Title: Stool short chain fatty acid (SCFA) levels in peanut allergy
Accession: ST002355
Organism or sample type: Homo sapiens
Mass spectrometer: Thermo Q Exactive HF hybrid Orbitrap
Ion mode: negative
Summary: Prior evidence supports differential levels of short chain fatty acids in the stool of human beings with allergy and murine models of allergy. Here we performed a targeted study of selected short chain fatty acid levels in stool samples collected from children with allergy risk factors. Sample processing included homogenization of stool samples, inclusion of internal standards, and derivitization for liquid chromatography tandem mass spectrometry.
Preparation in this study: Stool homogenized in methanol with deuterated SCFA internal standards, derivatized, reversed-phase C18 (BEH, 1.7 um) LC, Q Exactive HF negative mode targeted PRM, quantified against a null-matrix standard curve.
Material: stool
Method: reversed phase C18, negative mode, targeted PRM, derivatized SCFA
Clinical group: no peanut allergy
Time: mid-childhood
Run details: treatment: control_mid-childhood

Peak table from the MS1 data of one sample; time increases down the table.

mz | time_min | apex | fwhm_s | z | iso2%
219.9311 | 8.82 | 6.1e3 | 24 | - | -
235.8625 | 8.82 | 1.2e4 | 7 | - | -
211.0973 | 8.82 | 1.1e4 | 17 | - | -
267.8731 | 8.82 | 9.5e3 | 3 | - | -
233.9666 | 8.82 | 5.0e3 | 3 | - | -
445.8321 | 8.83 | 5.2e3 | 4 | - | -
455.0965 | 8.83 | 2.1e4 | 2 | - | -
168.9196 | 8.83 | 5.4e3 | 19 | - | -
264.8812 | 8.83 | 5.1e3 | 3 | - | -
416.8473 | 8.84 | 5.7e3 | 4 | - | -
196.9435 | 8.84 | 5.1e3 | 2 | - | -
261.9200 | 8.84 | 5.3e3 | 10 | - | -
433.8374 | 8.84 | 5.0e3 | 4 | - | -
176.8835 | 8.84 | 4.9e3 | 12 | - | -
489.8302 | 8.85 | 5.1e3 | 3 | - | -
288.9149 | 8.86 | 4.9e3 | 20 | - | -
301.9186 | 8.86 | 2.1e4 | 60 | - | -
174.9152 | 8.86 | 1.7e4 | 3 | - | -
472.1593 | 8.86 | 1.6e4 | 3 | - | -
325.9068 | 8.86 | 6.7e3 | 58 | - | -
271.9247 | 8.86 | 6.5e3 | 6 | - | -
483.8548 | 8.86 | 5.6e3 | 5 | - | -
160.9147 | 8.86 | 4.8e3 | 2 | - | -
222.0883 | 8.87 | 1.7e4 | 19 | - | -
199.8991 | 8.87 | 8.8e3 | 12 | - | -
322.9047 | 8.87 | 7.7e3 | 39 | - | -
271.9022 | 8.87 | 6.2e3 | 27 | - | -
196.9464 | 8.87 | 8.0e3 | 2 | - | -
227.1288 | 8.87 | 5.4e3 | 7 | - | -
192.9706 | 8.87 | 5.0e3 | 19 | - | -
229.9372 | 8.88 | 8.7e3 | 50 | - | -
354.8961 | 8.88 | 5.6e3 | 8 | - | -
207.9185 | 8.89 | 6.8e3 | 15 | - | -
476.1907 | 8.90 | 1.1e4 | 2 | - | -
469.2271 | 8.90 | 7.8e3 | 3 | - | -
366.9312 | 8.90 | 6.9e3 | 44 | - | -
316.8750 | 8.90 | 5.3e3 | 34 | - | -
274.9606 | 8.90 | 5.2e3 | 35 | - | -
322.1412 | 8.91 | 2.2e4 | 3 | 1 | -
267.8871 | 8.91 | 5.0e3 | 5 | - | -
377.8444 | 8.91 | 7.0e3 | 36 | - | -
303.0739 | 8.91 | 5.5e3 | 1 | - | -
166.9547 | 8.91 | 5.8e3 | 23 | - | -
216.9664 | 8.91 | 5.7e3 | 4 | - | -
290.9495 | 8.92 | 5.1e3 | 18 | - | -
276.9224 | 8.92 | 5.6e3 | 13 | - | -
311.8338 | 8.92 | 4.8e3 | 7 | - | -
402.1192 | 8.94 | 7.8e3 | 3 | - | -
498.0131 | 8.94 | 7.7e3 | 3 | - | -
434.8738 | 8.94 | 4.9e3 | 2 | - | -
469.1096 | 8.94 | 2.3e4 | 3 | 1 | -
324.1730 | 8.94 | 1.3e4 | 3 | - | -
324.8592 | 8.94 | 7.4e3 | 18 | - | -
205.8394 | 8.95 | 1.5e4 | 59 | - | -
452.1948 | 8.95 | 7.7e3 | 2 | - | -
433.8373 | 8.95 | 5.0e3 | 18 | - | -
154.0138 | 8.95 | 5.0e3 | 11 | - | -
377.2187 | 8.96 | 6.9e3 | 11 | - | -
235.9940 | 8.96 | 5.3e3 | 1 | - | -
159.1019 | 8.96 | 9.7e3 | 14 | - | -
388.8918 | 8.96 | 9.1e3 | 59 | - | -
173.9440 | 8.96 | 5.4e3 | 21 | - | -
237.1108 | 8.97 | 2.5e4 | 4 | - | -
174.9147 | 8.97 | 2.1e4 | 3 | - | -
180.9294 | 8.97 | 1.0e4 | 3 | - | -
458.8624 | 8.97 | 8.6e3 | 59 | - | -
305.0987 | 8.97 | 8.2e3 | 4 | - | -
352.8726 | 8.97 | 5.4e3 | 10 | - | -
164.8967 | 8.97 | 4.8e3 | 8 | - | -
235.8615 | 8.97 | 1.2e4 | 2 | - | -
302.0918 | 8.98 | 5.0e3 | 2 | - | -
345.2288 | 8.98 | 4.8e3 | 2 | - | -
298.1567 | 8.99 | 1.5e4 | 31 | - | -
329.1107 | 8.99 | 1.1e4 | 3 | - | -
334.1025 | 8.99 | 1.0e4 | 3 | - | -
166.9259 | 8.99 | 5.8e3 | 11 | - | -
253.9038 | 8.99 | 4.9e3 | 23 | - | -
165.9299 | 8.99 | 5.1e3 | 5 | - | -
166.0139 | 8.99 | 4.9e3 | 9 | - | -
341.1260 | 9.00 | 6.2e3 | 3 | - | -
199.8985 | 9.00 | 7.9e3 | 3 | - | -
180.9305 | 9.00 | 7.0e3 | 3 | - | -
308.9074 | 9.00 | 5.8e3 | 44 | - | -
228.9028 | 9.00 | 9.6e3 | 54 | - | -
243.0109 | 9.00 | 6.0e3 | 22 | - | -
298.8877 | 9.00 | 5.3e3 | 24 | - | -
293.8852 | 9.01 | 1.5e4 | 59 | - | -
223.9018 | 9.01 | 6.5e3 | 3 | - | -
207.9185 | 9.01 | 5.6e3 | 8 | - | -
261.8512 | 9.01 | 2.1e4 | 60 | - | -
227.0925 | 9.01 | 6.6e3 | 18 | - | -
299.1493 | 9.01 | 4.9e3 | 25 | - | -
475.8605 | 9.02 | 5.0e3 | 6 | - | -
309.8568 | 9.02 | 1.0e4 | 57 | - | -
186.9335 | 9.02 | 8.1e3 | 33 | - | -
355.8557 | 9.02 | 5.6e3 | 24 | - | -
240.9030 | 9.02 | 4.8e3 | 4 | - | -
268.0765 | 9.03 | 1.3e4 | 3 | - | -
367.1590 | 9.03 | 9.6e3 | 3 | - | -
174.9966 | 9.03 | 2.1e4 | 15 | - | -
401.9261 | 9.03 | 1.4e4 | 61 | - | -
235.9905 | 9.03 | 1.3e4 | 21 | - | -
181.0158 | 9.03 | 1.1e4 | 21 | - | -
281.0031 | 9.03 | 9.5e3 | 24 | - | -
297.9933 | 9.03 | 7.3e3 | 24 | - | -
215.0097 | 9.03 | 1.4e4 | 2 | - | -
183.9126 | 9.03 | 5.9e3 | 15 | - | -
289.8907 | 9.03 | 5.2e3 | 6 | - | -
177.9516 | 9.03 | 5.2e3 | 4 | - | -
370.8871 | 9.04 | 1.5e4 | 60 | - | -
169.0864 | 9.04 | 5.9e3 | 2 | - | -
348.8596 | 9.04 | 5.3e3 | 7 | - | -
264.9096 | 9.05 | 7.0e3 | 44 | - | -
398.8871 | 9.06 | 9.6e3 | 31 | - | -
174.9135 | 9.06 | 1.8e4 | 4 | - | -
235.8603 | 9.06 | 1.1e4 | 4 | - | -
387.1067 | 9.06 | 6.0e3 | 3 | - | -
386.8629 | 9.06 | 4.9e3 | 20 | - | -
411.8554 | 9.07 | 5.0e3 | 23 | - | -
216.9664 | 9.07 | 4.7e3 | 11 | - | -
239.1289 | 9.07 | 5.4e3 | 14 | - | -
351.9012 | 9.08 | 6.9e3 | 10 | - | -
336.8564 | 9.08 | 5.3e3 | 11 | - | -
464.1180 | 9.08 | 4.8e3 | 3 | - | -
174.9148 | 9.08 | 1.9e4 | 1 | - | -
344.9795 | 9.08 | 1.5e4 | 7 | - | -
299.0268 | 9.09 | 7.4e3 | 3 | - | -
345.0324 | 9.09 | 6.5e3 | 2 | - | -
388.1832 | 9.09 | 6.3e3 | 2 | - | -
363.0432 | 9.09 | 6.0e3 | 2 | - | -
250.8876 | 9.09 | 1.0e4 | 58 | - | -
222.9836 | 9.09 | 6.0e3 | 20 | - | -
415.8673 | 9.09 | 5.6e3 | 12 | - | -
397.8265 | 9.09 | 5.1e3 | 14 | - | -
471.2429 | 9.10 | 2.7e4 | 3 | 1 | -
470.1437 | 9.10 | 1.7e4 | 3 | - | -
390.8751 | 9.10 | 1.2e4 | 45 | - | -
329.8389 | 9.10 | 1.0e4 | 49 | - | -
212.9106 | 9.10 | 6.7e3 | 43 | - | -
182.8995 | 9.10 | 1.0e4 | 41 | - | -
274.9606 | 9.10 | 7.1e3 | 13 | - | -
166.9260 | 9.10 | 5.4e3 | 7 | - | -
342.0517 | 9.11 | 7.8e3 | 3 | - | -
246.1578 | 9.12 | 8.2e3 | 3 | - | -
291.1664 | 9.12 | 6.2e3 | 3 | - | -
164.8965 | 9.12 | 5.4e3 | 5 | - | -
283.1346 | 9.12 | 1.0e4 | 3 | - | -
307.1504 | 9.12 | 5.1e3 | 3 | - | -
165.9300 | 9.13 | 4.9e3 | 4 | - | -
174.9965 | 9.13 | 2.1e4 | 7 | - | -
222.0519 | 9.13 | 1.5e4 | 3 | - | -
243.1480 | 9.13 | 7.5e3 | 3 | - | -
389.8922 | 9.13 | 6.5e3 | 57 | - | -
320.8913 | 9.14 | 1.5e4 | 54 | - | -
207.9843 | 9.14 | 5.2e3 | 27 | - | -
194.9663 | 9.14 | 4.8e3 | 7 | - | -
336.8565 | 9.14 | 4.8e3 | 5 | - | -
411.1855 | 9.14 | 5.6e3 | 3 | - | -
352.8727 | 9.14 | 5.0e3 | 4 | - | -
266.1149 | 9.14 | 4.9e3 | 2 | - | -
451.1147 | 9.15 | 7.4e3 | 3 | - | -
366.8880 | 9.15 | 6.9e3 | 28 | - | -
324.1762 | 9.15 | 5.3e3 | 2 | - | -
274.8860 | 9.15 | 5.2e3 | 4 | - | -
382.9120 | 9.15 | 4.8e3 | 3 | - | -
443.0965 | 9.15 | 2.4e4 | 3 | 1 | -
478.1337 | 9.16 | 9.3e3 | 3 | - | -
334.8810 | 9.16 | 5.3e3 | 4 | - | -
261.9200 | 9.16 | 5.0e3 | 6 | - | -
363.8763 | 9.16 | 5.7e3 | 15 | - | -
287.9131 | 9.16 | 4.7e3 | 5 | - | -
199.8992 | 9.17 | 8.3e3 | 10 | - | -
371.1142 | 9.17 | 6.3e3 | 2 | - | -
288.9149 | 9.17 | 5.1e3 | 3 | - | -
272.9546 | 9.17 | 4.9e3 | 6 | - | -
265.8512 | 9.17 | 9.9e3 | 19 | - | -
469.9136 | 9.18 | 8.2e3 | 58 | - | -
164.8968 | 9.18 | 4.8e3 | 4 | - | -
332.9953 | 9.18 | 1.0e4 | 3 | - | -
191.0710 | 9.18 | 7.9e3 | 2 | - | -
334.9931 | 9.18 | 6.4e3 | 2 | - | -
304.0919 | 9.18 | 5.0e3 | 3 | - | -
436.8777 | 9.19 | 1.6e4 | 60 | - | -
196.9466 | 9.19 | 8.4e3 | 19 | - | -
309.8704 | 9.19 | 6.5e3 | 21 | - | -
315.0741 | 9.19 | 5.6e3 | 1 | - | -
298.8877 | 9.19 | 5.5e3 | 4 | - | -
441.8933 | 9.19 | 5.3e3 | 7 | - | -
317.8926 | 9.19 | 5.1e3 | 44 | - | -
282.1099 | 9.19 | 5.0e3 | 2 | - | -
277.9145 | 9.19 | 1.4e4 | 60 | - | -
237.1013 | 9.19 | 9.1e3 | 3 | - | -
392.8702 | 9.19 | 7.7e3 | 29 | - | -
454.2105 | 9.20 | 1.0e4 | 2 | - | -
475.8604 | 9.20 | 5.8e3 | 5 | - | -
222.9836 | 9.20 | 5.2e3 | 2 | - | -
311.1691 | 9.20 | 1.9e4 | 33 | - | -
160.9348 | 9.20 | 1.5e4 | 45 | - | -
235.8616 | 9.20 | 1.4e4 | 9 | - | -
269.9065 | 9.20 | 6.8e3 | 14 | - | -
284.9323 | 9.20 | 6.0e3 | 15 | - | -
427.0779 | 9.20 | 5.7e3 | 2 | - | -
416.8475 | 9.20 | 4.9e3 | 12 | - | -
219.9499 | 9.20 | 1.8e4 | 45 | - | -
223.9020 | 9.20 | 8.0e3 | 9 | - | -
234.1581 | 9.20 | 6.8e3 | 58 | - | -
339.1104 | 9.21 | 7.3e3 | 2 | - | -
382.8620 | 9.21 | 6.9e3 | 27 | - | -
209.0851 | 9.22 | 1.7e4 | 5 | - | -
235.9918 | 9.22 | 1.2e4 | 3 | - | -
181.0166 | 9.22 | 9.7e3 | 3 | - | -
174.9970 | 9.22 | 2.1e4 | 4 | - | -
210.9834 | 9.22 | 1.1e4 | 4 | - | -
245.6890 | 9.23 | 1.8e4 | 1 | - | -
215.0100 | 9.24 | 2.9e4 | 2 | - | -
346.0469 | 9.24 | 2.5e4 | 4 | - | -
382.0519 | 9.24 | 2.2e4 | 5 | - | -
229.1654 | 9.24 | 1.9e4 | 5 | - | -
386.0892 | 9.24 | 2.5e4 | 4 | - | -
304.1436 | 9.24 | 2.3e4 | 5 | - | -
362.8762 | 9.24 | 2.2e4 | 63 | - | -
284.1318 | 9.24 | 2.2e4 | 3 | - | -
479.2118 | 9.25 | 2.8e4 | 4 | - | -
309.1543 | 9.25 | 2.3e4 | 6 | - | -
343.1379 | 9.25 | 1.7e4 | 3 | - | -
345.0859 | 9.26 | 3.0e4 | 4 | - | -
337.0576 | 9.26 | 2.8e4 | 5 | - | -
302.8995 | 9.26 | 2.7e4 | 79 | - | -
448.0423 | 9.26 | 2.6e4 | 4 | - | -
415.0739 | 9.26 | 2.4e4 | 5 | - | -
174.9142 | 9.26 | 2.4e4 | 18 | - | -
352.0806 | 9.26 | 1.9e4 | 4 | - | -
321.1770 | 9.26 | 2.9e4 | 4 | - | -
329.1933 | 9.26 | 2.4e4 | 4 | - | -
388.0882 | 9.26 | 2.4e4 | 3 | - | -
228.9941 | 9.26 | 1.5e4 | 4 | - | -
289.1540 | 9.27 | 2.4e4 | 2 | - | -
322.8872 | 9.27 | 2.1e4 | 14 | - | -
346.0800 | 9.27 | 1.6e4 | 5 | - | -
297.9012 | 9.27 | 2.0e4 | 75 | - | -
226.1104 | 9.27 | 1.3e4 | 2 | - | -
403.8792 | 9.28 | 2.1e4 | 3 | - | -
226.9178 | 9.28 | 1.6e4 | 3 | - | -
385.0910 | 9.29 | 2.9e4 | 2 | - | -
437.8491 | 9.29 | 1.4e4 | 5 | - | -
442.8947 | 9.29 | 2.6e4 | 13 | - | -
215.1287 | 9.29 | 1.6e4 | 1 | - | -
369.9062 | 9.29 | 1.3e4 | 3 | - | -
162.0189 | 9.29 | 1.2e4 | 3 | - | -
174.9963 | 9.30 | 2.0e4 | 5 | - | -
341.0454 | 9.30 | 1.9e4 | 3 | - | -
294.9537 | 9.30 | 1.3e4 | 12 | - | -
219.9499 | 9.30 | 1.6e4 | 12 | - | -
343.0431 | 9.30 | 1.4e4 | 2 | - | -
228.9029 | 9.30 | 1.1e4 | 2 | - | -
240.9110 | 9.30 | 9.5e3 | 11 | - | -
157.0499 | 9.30 | 8.5e3 | 12 | - | -
323.9385 | 9.30 | 5.5e3 | 2 | - | -
255.9510 | 9.30 | 1.4e4 | 12 | - | -
447.1881 | 9.30 | 8.3e3 | 2 | - | -
229.9373 | 9.30 | 8.2e3 | 11 | - | -
453.9271 | 9.30 | 7.0e3 | 7 | - | -
182.9455 | 9.30 | 6.1e3 | 2 | - | -
190.9469 | 9.31 | 2.0e4 | 13 | - | -
178.8148 | 9.31 | 1.7e4 | 4 | - | -
168.0296 | 9.31 | 1.6e4 | 15 | - | -
180.8991 | 9.31 | 1.5e4 | 15 | - | -
314.8744 | 9.31 | 1.4e4 | 13 | - | -
237.1013 | 9.31 | 1.4e4 | 3 | - | -
327.9744 | 9.31 | 1.2e4 | 12 | - | -
224.9213 | 9.31 | 1.0e4 | 11 | - | -
229.8743 | 9.31 | 1.0e4 | 11 | - | -
388.8761 | 9.31 | 9.8e3 | 7 | - | -
356.8312 | 9.31 | 9.1e3 | 11 | - | -
191.9311 | 9.31 | 6.8e3 | 3 | - | -
191.0709 | 9.31 | 6.7e3 | 5 | - | -
157.0862 | 9.31 | 6.5e3 | 11 | - | -
185.0063 | 9.31 | 6.0e3 | 6 | - | -
461.1602 | 9.31 | 5.0e3 | 3 | - | -
241.8826 | 9.31 | 1.1e4 | 11 | - | -
201.9058 | 9.31 | 1.1e4 | 12 | - | -
304.0920 | 9.31 | 1.0e4 | 2 | - | -
275.9064 | 9.31 | 8.2e3 | 6 | - | -
327.8973 | 9.31 | 5.9e3 | 10 | - | -
282.9368 | 9.32 | 1.6e4 | 13 | - | -
235.8616 | 9.32 | 1.2e4 | 8 | - | -
282.1099 | 9.32 | 1.2e4 | 3 | - | -
433.0944 | 9.32 | 8.8e3 | 2 | - | -
196.9466 | 9.32 | 8.0e3 | 11 | - | -
202.9607 | 9.32 | 5.8e3 | 11 | - | -
234.1581 | 9.32 | 5.5e3 | 10 | - | -
277.9068 | 9.32 | 5.1e3 | 3 | - | -
391.8975 | 9.32 | 4.9e3 | 3 | - | -
405.8770 | 9.32 | 8.4e3 | 10 | - | -
322.9046 | 9.32 | 7.9e3 | 10 | - | -
182.8961 | 9.32 | 5.0e3 | 8 | - | -
469.9138 | 9.33 | 9.7e3 | 4 | - | -
334.9932 | 9.33 | 9.2e3 | 3 | - | -
407.8727 | 9.33 | 8.2e3 | 10 | - | -
339.9104 | 9.33 | 7.5e3 | 5 | - | -
154.9180 | 9.33 | 6.7e3 | 11 | - | -
350.0975 | 9.33 | 6.3e3 | 2 | - | -
308.1257 | 9.33 | 6.3e3 | 2 | - | -
336.8565 | 9.33 | 6.3e3 | 11 | - | -
324.9429 | 9.33 | 5.2e3 | 2 | - | -
248.8908 | 9.33 | 5.1e3 | 6 | - | -
311.8523 | 9.33 | 5.0e3 | 4 | - | -
361.8728 | 9.33 | 1.9e4 | 13 | - | -
247.9239 | 9.33 | 1.4e4 | 12 | - | -
332.9954 | 9.33 | 1.3e4 | 3 | - | -
286.9085 | 9.33 | 1.2e4 | 11 | - | -
337.8896 | 9.33 | 1.0e4 | 11 | - | -
199.8988 | 9.33 | 7.6e3 | 3 | - | -
489.8717 | 9.33 | 5.3e3 | 9 | - | -
381.0273 | 9.33 | 5.2e3 | 2 | - | -
355.8558 | 9.33 | 5.1e3 | 3 | - | -
380.9234 | 9.33 | 5.1e3 | 3 | - | -
209.9351 | 9.34 | 1.2e4 | 11 | - | -
366.8880 | 9.34 | 6.1e3 | 2 | - | -
232.9446 | 9.34 | 6.0e3 | 10 | - | -
252.9968 | 9.34 | 1.0e4 | 10 | - | -
176.8836 | 9.34 | 6.9e3 | 11 | - | -
155.0306 | 9.34 | 6.0e3 | 11 | - | -
209.8336 | 9.34 | 5.5e3 | 4 | - | -
415.8672 | 9.34 | 5.1e3 | 8 | - | -
423.8435 | 9.34 | 4.8e3 | 3 | - | -
265.8903 | 9.35 | 1.2e4 | 11 | - | -
199.8986 | 9.35 | 7.9e3 | 3 | - | -
193.9263 | 9.35 | 6.1e3 | 10 | - | -
288.9149 | 9.35 | 4.9e3 | 3 | - | -
215.8683 | 9.35 | 2.6e4 | 11 | - | -
469.2273 | 9.35 | 2.3e4 | 3 | 1 | -
420.8419 | 9.35 | 2.1e4 | 14 | 1 | -
307.8909 | 9.35 | 1.3e4 | 12 | - | -
397.2061 | 9.35 | 9.4e3 | 4 | - | -
411.8943 | 9.35 | 9.0e3 | 7 | - | -
458.8625 | 9.35 | 8.2e3 | 11 | - | -
386.8630 | 9.35 | 6.3e3 | 10 | - | -
166.9259 | 9.35 | 6.1e3 | 11 | - | -
283.9473 | 9.35 | 5.8e3 | 7 | - | -
232.9982 | 9.35 | 5.3e3 | 10 | - | -
237.9076 | 9.35 | 5.0e3 | 2 | - | -
261.8512 | 9.36 | 2.2e4 | 13 | 1 | -
226.1529 | 9.36 | 1.3e4 | 6 | - | -
172.9820 | 9.36 | 7.0e3 | 11 | - | -
382.8620 | 9.36 | 6.2e3 | 12 | - | -
288.9369 | 9.36 | 8.7e3 | 11 | - | -
271.9022 | 9.36 | 6.2e3 | 5 | - | -
230.9000 | 9.36 | 6.1e3 | 10 | - | -
354.9578 | 9.36 | 6.1e3 | 11 | - | -
261.8927 | 9.36 | 5.7e3 | 10 | - | -
264.9096 | 9.36 | 5.5e3 | 10 | - | -
177.9517 | 9.36 | 4.9e3 | 10 | - | -
217.9280 | 9.36 | 1.9e4 | 3 | - | -
217.8654 | 9.36 | 1.7e4 | 11 | - | -
373.9057 | 9.36 | 8.0e3 | 11 | - | -
173.9440 | 9.36 | 6.5e3 | 10 | - | -
295.8821 | 9.36 | 5.5e3 | 9 | - | -
191.9311 | 9.36 | 5.3e3 | 2 | - | -
311.8339 | 9.36 | 4.9e3 | 5 | - | -
215.9301 | 9.37 | 2.1e4 | 3 | - | -
215.0097 | 9.37 | 1.8e4 | 3 | - | -
330.8996 | 9.37 | 1.8e4 | 12 | - | -
181.9314 | 9.37 | 1.6e4 | 12 | - | -
205.8395 | 9.37 | 1.5e4 | 11 | - | -
277.8770 | 9.37 | 9.3e3 | 10 | - | -
171.9464 | 9.37 | 6.8e3 | 11 | - | -
298.8877 | 9.37 | 5.2e3 | 8 | - | -
489.8302 | 9.37 | 4.9e3 | 9 | - | -
291.8841 | 9.37 | 1.8e4 | 13 | - | -
279.9550 | 9.37 | 9.8e3 | 12 | - | -
273.9237 | 9.37 | 6.8e3 | 10 | - | -
174.9258 | 9.38 | 9.0e3 | 11 | - | -
223.9020 | 9.38 | 8.3e3 | 9 | - | -
274.9606 | 9.38 | 5.0e3 | 6 | - | -
207.8365 | 9.38 | 1.3e4 | 11 | - | -
488.8294 | 9.38 | 1.1e4 | 13 | - | -
261.9200 | 9.38 | 5.3e3 | 8 | - | -
198.9220 | 9.38 | 5.2e3 | 3 | - | -
235.9952 | 9.38 | 5.2e3 | 2 | - | -
352.8726 | 9.38 | 4.8e3 | 6 | - | -
317.8926 | 9.39 | 5.4e3 | 5 | - | -
325.9015 | 9.39 | 1.1e4 | 12 | - | -
265.8513 | 9.39 | 8.6e3 | 10 | - | -
227.0925 | 9.39 | 6.2e3 | 11 | - | -
332.0774 | 9.39 | 1.1e4 | 3 | - | -
388.8918 | 9.39 | 8.2e3 | 11 | - | -
445.0733 | 9.40 | 2.4e4 | 3 | - | -
477.0113 | 9.40 | 8.3e3 | 2 | - | -
277.1846 | 9.40 | 6.9e3 | 9 | - | -
249.9193 | 9.40 | 6.2e3 | 10 | - | -
334.1412 | 9.40 | 6.2e3 | 3 | - | -
476.0028 | 9.40 | 5.8e3 | 2 | - | -
235.9902 | 9.41 | 1.3e4 | 7 | - | -
339.9114 | 9.41 | 8.0e3 | 7 | - | -
287.9059 | 9.41 | 7.5e3 | 11 | - | -
193.9318 | 9.41 | 7.2e3 | 11 | - | -
301.9347 | 9.41 | 5.7e3 | 9 | - | -
174.9964 | 9.41 | 2.1e4 | 7 | - | -
269.9065 | 9.41 | 6.7e3 | 10 | - | -
